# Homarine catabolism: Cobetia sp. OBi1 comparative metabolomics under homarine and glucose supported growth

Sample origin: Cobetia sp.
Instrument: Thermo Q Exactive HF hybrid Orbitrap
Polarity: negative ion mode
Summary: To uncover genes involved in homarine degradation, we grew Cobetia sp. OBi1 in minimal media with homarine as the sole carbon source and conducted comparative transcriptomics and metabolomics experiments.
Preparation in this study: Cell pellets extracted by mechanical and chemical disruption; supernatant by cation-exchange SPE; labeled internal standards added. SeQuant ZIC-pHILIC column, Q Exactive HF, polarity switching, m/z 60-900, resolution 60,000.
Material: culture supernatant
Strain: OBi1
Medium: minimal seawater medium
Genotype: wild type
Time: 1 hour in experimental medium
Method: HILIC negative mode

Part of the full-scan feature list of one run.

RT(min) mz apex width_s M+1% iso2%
0.09 124.040 1.8e5 7 - -
0.10 95.024 3.7e5 4 - -
0.10 87.008 3.4e5 8 - -
0.10 114.933 3.3e5 3 - -
0.10 96.008 3.3e5 21 - -
0.10 175.062 3.1e5 4 - -
0.10 82.960 3.0e5 12 - -
0.10 97.040 2.9e5 5 - -
0.10 88.003 2.8e5 14 - -
0.10 125.035 2.5e5 6 - -
0.10 100.003 2.5e5 8 - -
0.10 63.991 2.1e5 9 - -
0.10 101.023 1.7e5 27 - -
0.10 99.925 1.4e5 4 - -
0.12 131.036 4.8e5 5 - -
0.12 130.040 4.6e5 6 - -
0.12 110.035 4.5e5 10 - -
0.12 118.040 4.5e5 5 - -
0.12 123.055 4.3e5 5 - -
0.12 147.067 4.1e5 11 - -
0.12 133.051 4.0e5 4 - -
0.12 124.051 3.8e5 11 - -
0.12 150.067 3.5e5 4 - -
0.12 114.019 3.0e5 7 - -
0.12 107.024 3.0e5 4 - -
0.12 65.997 2.9e5 5 - -
0.12 198.079 1.9e5 11 - -
0.13 100.039 3.0e5 24 - -
0.13 211.278 2.5e5 9 - -
0.13 69.008 2.5e5 8 - -
0.13 212.877 2.4e5 6 - -
0.13 74.024 1.8e5 9 - -
0.13 135.035 1.2e5 25 - -
0.13 124.032 7.7e4 8 - -
0.15 322.070 2.5e5 4 - -
0.15 141.019 9.6e4 14 - -
0.16 112.998 2.8e5 25 - -
0.16 62.984 1.5e5 8 - -
0.16 110.071 1.3e5 7 - -
0.16 146.024 1.1e5 45 - -
0.16 215.083 9.9e4 29 - -
0.16 146.097 8.5e4 9 - -
0.18 91.021 2.7e5 43 - -
0.20 227.301 1.1e5 5 - -
0.20 337.331 1.0e5 80 - -
0.20 283.630 9.9e4 23 - -
0.21 123.056 4.8e5 4 - -
0.21 105.045 4.6e5 4 - -
0.21 150.067 4.4e5 4 - -
0.21 157.051 4.3e5 4 - -
0.21 159.067 3.9e5 5 - -
0.21 122.035 3.4e5 4 - -
0.21 67.029 2.6e5 9 - -
0.21 162.067 2.1e5 5 - -
0.21 312.173 1.3e5 61 - -
0.21 448.180 7.1e4 11 - -
0.24 165.019 2.6e5 52 - -
0.26 215.010 2.3e5 52 - -
0.26 109.941 1.4e5 75 - -
0.26 186.003 8.8e4 5 - -
0.27 101.060 3.4e5 44 - -
0.27 115.076 3.0e5 71 - -
0.27 129.055 1.4e5 16 - -
0.27 117.091 1.4e5 29 - -
0.27 249.971 1.2e5 45 - -
0.27 61.027 8.6e4 38 - -
0.29 139.937 1.3e5 15 - -
0.32 120.056 4.5e5 6 - -
0.32 163.062 2.9e5 7 - -
0.32 129.091 1.6e5 43 - -
0.32 89.023 1.4e5 35 - -
0.32 206.163 1.2e5 17 - -
0.34 275.048 7.3e4 8 - -
0.37 272.884 2.2e5 41 - -
0.37 63.961 8.4e4 19 - -
0.39 227.286 1.3e5 11 - -
0.39 238.089 8.0e4 11 - -
0.39 238.128 7.8e4 29 - -
0.40 61.001 2.8e5 45 - -
0.40 157.012 1.3e5 21 - -
0.40 212.132 1.3e5 17 - -
0.40 80.011 1.0e5 65 - -
0.40 239.096 9.0e4 14 - -
0.40 61.036 8.6e4 10 - -
0.40 61.017 8.5e4 5 - -
0.42 61.001 2.8e5 13 - -
0.42 143.107 2.1e5 62 - -
0.42 128.035 1.2e5 53 - -
0.43 195.906 1.0e5 41 - -
0.43 201.982 1.0e5 17 - -
0.45 138.067 1.6e5 14 - -
0.45 134.072 9.1e4 10 - -
0.45 137.035 8.8e4 14 - -
0.45 113.024 6.3e4 8 - -
0.45 136.948 5.1e4 8 - -
0.46 135.067 1.0e5 8 - -
0.48 65.013 4.5e5 5 - -
0.48 92.024 3.3e5 5 - -
0.48 157.086 6.8e4 10 - -
0.51 497.173 1.2e5 60 - -
0.53 169.098 1.1e5 56 - -
0.53 162.078 9.8e4 10 - -
0.54 239.095 5.3e4 9 - -
0.57 130.040 4.7e5 12 - -
0.57 171.067 4.5e5 6 - -
0.57 105.045 4.3e5 4 - -
0.57 133.051 4.3e5 4 - -
0.57 157.051 3.5e5 6 - -
0.57 186.078 3.4e5 10 - -
0.57 159.067 3.3e5 12 - -
0.57 136.051 3.2e5 5 - -
0.57 123.056 3.2e5 12 - -
0.57 147.067 3.0e5 4 - -
0.57 172.062 2.3e5 7 - -
0.57 144.056 2.3e5 13 - -
0.57 162.067 2.2e5 12 - -
0.57 198.078 2.1e5 13 - -
0.57 96.056 1.9e5 11 - -
0.57 173.083 1.9e5 10 - -
0.57 146.072 1.6e5 10 - -
0.57 177.078 1.5e5 10 - -
0.57 108.056 1.4e5 4 - -
0.57 188.093 1.1e5 43 - -
0.57 174.078 9.9e4 9 - -
0.57 171.102 6.6e4 11 - -
0.59 227.275 9.8e4 6 - -
0.61 275.048 8.6e4 7 - -
0.61 200.997 6.4e4 10 - -
0.62 227.202 2.1e5 85 - -
0.62 253.087 8.4e4 39 - -
0.62 340.204 7.5e4 42 - -
0.62 61.036 6.7e4 7 - -
0.62 194.940 6.3e4 7 - -
0.64 250.145 6.9e4 9 - -
0.65 129.055 9.2e4 36 - -
0.65 156.996 8.6e4 33 - -
0.65 238.089 8.1e4 24 - -
0.65 118.926 7.7e4 33 - -
0.67 297.154 2.8e5 87 - -
0.67 212.018 1.1e5 15 - -
0.70 84.008 2.0e5 89 - -
0.70 158.016 6.7e4 9 - -
0.72 237.125 4.6e5 77 - -
0.72 265.158 7.2e4 42 - -
0.73 128.009 5.3e4 6 - -
0.75 259.074 3.2e5 88 - -
0.75 61.027 7.9e4 6 - -
0.76 235.954 2.6e5 75 - -
0.76 232.925 6.7e4 10 - -
0.76 129.030 6.7e4 10 - -
0.76 285.272 6.1e4 7 - -
0.78 145.051 4.7e5 10 - -
0.78 131.035 4.7e5 6 - -
0.78 121.051 4.4e5 7 - -
0.78 171.067 4.3e5 7 - -
0.78 133.051 3.9e5 6 - -
0.78 159.067 2.9e5 9 - -
0.78 177.078 1.8e5 19 - -
0.78 94.992 7.0e4 18 - -
0.79 227.265 1.0e5 9 - -
0.79 239.096 6.8e4 19 - -
0.79 94.029 6.0e4 16 - -
0.81 212.133 8.6e4 7 - -
0.82 283.630 7.6e4 19 - -
0.82 134.894 7.3e4 6 - -
0.84 150.067 2.2e5 13 - -
0.84 172.007 6.1e4 12 - -
0.84 124.034 6.0e4 20 - -
0.86 239.140 1.3e5 68 - -
0.87 92.024 3.4e5 5 - -
0.87 163.062 3.3e5 8 - -
0.87 136.051 2.9e5 10 - -
0.87 133.051 2.9e5 5 - -
0.87 124.051 1.9e5 8 - -
0.87 186.078 1.9e5 12 - -
0.87 157.051 1.7e5 4 - -
0.87 189.078 1.2e5 4 - -
0.87 108.056 1.1e5 6 - -
0.87 162.067 9.5e4 9 - -
0.87 74.024 9.1e4 11 - -
0.87 187.062 8.3e4 11 - -
0.87 162.078 8.1e4 11 - -
0.87 198.023 6.1e4 7 - -
0.87 143.071 5.2e4 7 - -
0.89 96.976 4.8e5 44 - -
0.89 110.035 1.4e5 16 - -
0.89 135.067 7.9e4 11 - -
0.89 149.046 7.0e4 11 - -
0.89 322.070 6.9e4 10 - -
0.89 275.048 6.9e4 9 - -
0.89 185.154 5.7e4 8 - -
0.89 149.060 5.5e4 14 - -
0.89 125.035 5.1e4 7 - -
0.90 157.011 1.0e5 12 - -
0.90 227.258 8.7e4 9 - -
0.90 159.011 7.0e4 9 - -
0.90 61.036 6.0e4 5 - -
0.90 200.997 5.8e4 9 - -
0.90 299.066 5.4e4 7 - -
0.94 249.977 3.1e5 87 - -
0.94 248.582 9.9e4 42 - -
0.94 300.980 7.3e4 7 - -
0.97 208.934 6.0e4 6 - -
1.00 215.083 8.1e4 14 - -
1.00 174.954 7.5e4 14 - -
1.00 269.249 5.6e4 26 - -
1.02 65.013 4.7e5 4 - -
1.03 99.008 8.1e4 16 - -
1.03 227.252 6.4e4 6 - -
1.03 164.035 5.8e4 12 - -
1.05 281.249 8.3e4 30 - -
1.06 136.948 5.7e4 5 - -
1.06 198.023 5.6e4 8 - -
1.06 123.008 4.8e4 9 - -
1.08 238.128 7.1e4 15 - -
1.09 96.984 1.7e5 66 - -
1.09 129.055 8.7e4 6 - -
1.09 238.089 7.3e4 17 - -
1.09 258.922 7.0e4 9 - -
1.09 139.975 5.6e4 6 - -
1.11 111.019 8.1e4 16 - -
1.16 212.132 1.3e5 7 - -
1.16 227.247 1.2e5 14 - -
1.16 448.180 1.1e5 35 - -
1.16 146.024 9.0e4 39 - -
1.16 124.014 7.2e4 8 - -
1.16 322.070 7.2e4 14 - -
1.16 137.035 6.7e4 25 - -
1.16 93.017 6.5e4 21 - -
1.17 132.056 4.2e5 5 - -
1.17 411.057 3.8e5 61 - -
1.17 292.192 9.3e4 44 - -
1.17 128.009 5.5e4 8 - -
1.19 313.932 1.4e5 37 - -
1.19 283.630 8.6e4 9 - -
1.19 241.218 7.8e4 12 - -
1.19 93.008 7.4e4 6 - -
1.22 93.019 8.8e4 20 - -
1.23 248.582 7.7e4 4 - -
1.23 224.038 7.2e4 7 - -
1.23 63.961 6.5e4 16 - -
1.25 64.000 1.2e5 44 - -
1.25 164.035 6.8e4 14 - -
1.27 173.957 1.2e5 31 - -
1.28 412.059 8.6e4 38 - -
1.28 152.035 8.1e4 34 - -
1.28 238.128 6.3e4 9 - -
1.30 157.012 1.4e5 28 - -
1.30 212.132 1.2e5 14 - -
1.30 227.242 1.0e5 8 - -
1.30 158.016 8.6e4 15 - -
1.30 185.010 8.2e4 12 - -
1.31 95.024 4.5e5 4 - -
1.31 138.067 4.0e5 8 - -
1.31 96.056 3.9e5 9 - -
1.31 177.078 3.7e5 9 - -
1.31 173.083 3.2e5 9 - -
1.31 107.024 3.2e5 9 - -
1.31 162.067 3.0e5 17 - -
1.31 175.062 2.9e5 7 - -
1.31 198.078 2.8e5 9 - -
1.31 135.067 2.7e5 7 - -
1.31 97.040 2.7e5 5 - -
1.31 146.072 2.5e5 9 - -
1.31 149.046 2.5e5 7 - -
1.31 116.024 2.5e5 7 - -
1.31 121.040 2.1e5 9 - -
1.31 161.046 2.1e5 8 - -
1.31 160.051 2.1e5 7 - -
1.31 187.062 2.0e5 8 - -
1.31 202.074 1.9e5 8 - -
1.31 99.019 1.7e5 21 - -
1.31 225.090 1.4e5 7 - -
1.31 185.083 1.2e5 7 - -
1.31 188.093 1.1e5 7 - -
1.31 119.024 8.9e4 7 - -
1.31 87.019 8.3e4 17 - -
1.34 232.925 1.0e5 32 - -
1.34 194.940 6.8e4 12 - -
1.36 157.051 4.3e5 7 - -
1.36 154.947 3.1e5 56 - -
1.36 489.035 1.1e5 30 - -
1.38 136.051 4.7e5 5 - -
1.38 118.040 4.7e5 8 - -
1.38 68.013 4.4e5 4 - -
1.38 82.029 4.0e5 4 - -
1.38 95.024 3.5e5 5 - -
1.39 275.048 6.5e4 6 - -
1.39 146.097 5.3e4 9 - -
1.41 239.068 3.7e5 6 - -
1.41 393.081 3.5e5 6 24 -
1.41 238.072 3.0e5 7 - -
1.41 208.934 6.9e4 17 - -
1.42 281.140 1.1e5 8 - -
1.42 129.055 1.1e5 7 - -
1.42 165.040 8.9e4 6 - -
1.42 124.038 5.4e4 7 - -
1.44 65.997 2.7e5 13 - -
1.44 252.088 1.8e5 9 - -
1.44 168.989 1.6e5 8 - -
1.44 207.139 1.5e5 7 - -
1.44 212.979 1.2e5 5 - -
1.44 265.159 6.1e4 5 - -
1.45 281.119 3.4e5 8 - -
1.45 227.990 2.8e5 6 - -
1.45 221.155 1.2e5 8 - -
1.45 255.070 1.1e5 5 - -
1.45 211.036 9.9e4 5 - -
1.45 316.908 9.6e4 4 - -
1.45 238.089 8.0e4 7 - -
1.45 124.016 4.8e4 6 - -
1.47 277.145 1.4e5 10 - -
1.47 95.975 1.3e5 33 - -
1.47 167.057 1.2e5 77 - -
1.48 253.145 3.7e5 10 - -
1.48 281.082 2.1e5 7 - -
1.48 249.114 1.9e5 6 - -
1.48 209.155 1.9e5 9 - -
1.48 297.078 1.7e5 4 - -
1.48 267.161 1.7e5 7 - -
1.48 295.098 1.4e5 7 - -
1.48 315.071 1.3e5 7 - -
1.48 257.119 1.1e5 5 - -
1.48 227.058 8.7e4 7 - -
1.48 261.114 8.5e4 7 - -
1.48 61.027 8.5e4 42 - -
1.48 227.166 6.6e4 5 - -
1.50 269.083 2.8e5 7 - -
1.50 281.151 2.5e5 7 - -
1.50 266.104 2.3e5 7 - -
1.50 185.154 2.1e5 7 - -
1.50 235.113 1.8e5 7 - -
1.50 241.054 1.2e5 7 - -
1.50 227.236 1.1e5 14 - -
1.50 269.140 1.1e5 6 - -
1.50 297.114 9.6e4 7 - -
1.50 247.134 9.1e4 4 - -
1.52 233.021 1.4e5 5 - -
1.52 162.982 1.3e5 5 - -
1.53 213.150 4.6e5 7 - -
1.53 146.072 4.5e5 7 - -
1.53 163.062 4.3e5 5 - -
1.53 251.108 3.3e5 5 - -
1.53 236.060 2.4e5 6 - -
1.53 279.103 1.5e5 6 - -
1.55 207.082 2.0e5 4 - -
1.55 308.027 1.7e5 7 - -
1.55 229.145 1.2e5 7 - -
1.56 241.145 1.4e5 7 - -
1.58 61.998 2.6e5 87 - -
1.58 165.055 2.1e5 4 - -
1.59 194.082 4.5e5 13 - -
1.61 215.165 4.6e5 9 - -
1.62 199.170 3.1e5 22 - -
1.64 135.035 4.5e5 11 - -
1.64 124.017 2.3e5 13 - -
1.65 63.961 4.7e5 6 - -
1.65 159.102 4.0e5 12 - -
1.65 123.950 2.6e5 13 - -
1.67 248.080 2.8e5 60 - -
1.67 283.638 2.7e5 10 - -
1.68 92.050 4.1e5 42 - -
1.68 235.122 3.6e5 18 - -
1.68 166.050 2.3e5 10 - -
1.70 168.102 3.0e5 4 - -
1.71 61.115 2.5e5 33 - -
1.73 191.071 2.4e5 13 - -
1.73 215.083 2.1e5 8 - -
1.73 87.008 2.0e5 7 - -
1.74 82.029 4.3e5 4 - -
1.74 185.027 4.2e5 6 - -
1.74 155.107 3.1e5 8 - -
1.74 199.134 2.5e5 7 - -
1.74 88.003 2.0e5 6 - -
1.76 61.001 4.2e5 41 - -
1.76 123.056 3.2e5 13 - -
1.76 124.051 2.5e5 5 - -
1.77 172.105 2.6e5 12 - -
1.77 155.071 2.2e5 10 - -
1.77 115.039 1.9e5 4 - -
1.79 300.182 2.1e5 6 - -
1.79 126.904 1.1e5 12 - -
1.80 230.013 3.7e5 4 - -
1.82 151.076 1.3e5 4 - -
1.83 372.973 4.6e5 10 - -
1.83 139.022 4.5e5 4 - -
1.83 228.161 4.3e5 7 - -
1.83 149.060 3.0e5 13 - -
1.83 211.007 2.0e5 18 - -
1.83 117.018 1.8e5 27 - -
1.85 170.028 4.0e5 8 - -
1.85 421.004 2.8e5 7 - -
1.85 206.163 1.5e5 21 - -
1.85 177.055 1.3e5 18 - -
1.85 79.956 1.3e5 4 - -
1.86 132.056 4.8e5 9 - -
1.86 77.969 2.1e5 22 - -
1.86 154.087 2.0e5 25 - -
1.86 437.107 1.7e5 8 - -
1.88 155.988 3.1e5 5 - -
